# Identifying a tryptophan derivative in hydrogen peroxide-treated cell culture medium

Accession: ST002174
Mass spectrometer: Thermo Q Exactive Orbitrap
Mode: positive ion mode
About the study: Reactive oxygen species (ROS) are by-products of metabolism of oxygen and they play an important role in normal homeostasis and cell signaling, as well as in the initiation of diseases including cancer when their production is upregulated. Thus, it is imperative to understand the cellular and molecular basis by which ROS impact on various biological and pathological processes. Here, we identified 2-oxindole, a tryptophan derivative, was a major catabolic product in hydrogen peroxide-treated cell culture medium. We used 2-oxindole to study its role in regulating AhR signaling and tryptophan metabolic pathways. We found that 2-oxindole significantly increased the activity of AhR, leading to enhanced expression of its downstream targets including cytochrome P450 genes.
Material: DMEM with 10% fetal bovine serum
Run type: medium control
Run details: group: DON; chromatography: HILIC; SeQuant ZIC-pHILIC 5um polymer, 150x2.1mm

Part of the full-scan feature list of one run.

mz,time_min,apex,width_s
86.0647,11.89,1.5e5,12
277.1151,11.89,1.4e5,14
212.1499,11.89,1.2e5,25
164.0907,11.89,1.2e5,56
165.1258,11.89,1.1e5,31
89.0369,11.89,1.1e5,22
504.1785,11.89,8.8e4,11
138.0550,11.89,5.6e4,15
113.1076,11.89,5.5e4,495
713.1302,11.89,5.5e4,11
122.0845,11.89,5.3e4,26
139.1189,11.89,5.1e4,50
146.1649,11.89,4.8e4,23
420.1614,11.89,4.4e4,14
238.0914,11.89,4.0e4,15
395.1082,11.91,1.4e5,11
278.1121,11.91,1.2e5,14
420.1001,11.91,9.8e4,10
213.0394,11.91,8.9e4,14
275.0516,11.91,7.5e4,11
210.0718,11.91,6.1e4,18
89.0684,11.91,5.2e4,23
84.0580,11.91,4.9e4,16
185.0230,11.91,4.7e4,15
154.0205,11.91,4.1e4,12
337.0396,11.93,2.3e5,15
316.0549,11.93,1.7e5,14
332.0842,11.93,8.7e4,14
124.0412,11.93,6.3e4,11
93.0453,11.93,5.7e4,60
114.0665,11.93,5.4e4,12
97.0289,11.93,5.2e4,15
84.0643,11.93,4.4e4,27
338.0365,11.93,4.4e4,12
498.1233,11.93,4.2e4,14
144.0653,11.93,3.9e4,31
417.0897,11.93,3.9e4,11
608.0879,11.96,3.7e5,15
234.0244,11.96,2.1e5,14
325.0421,11.96,1.7e5,14
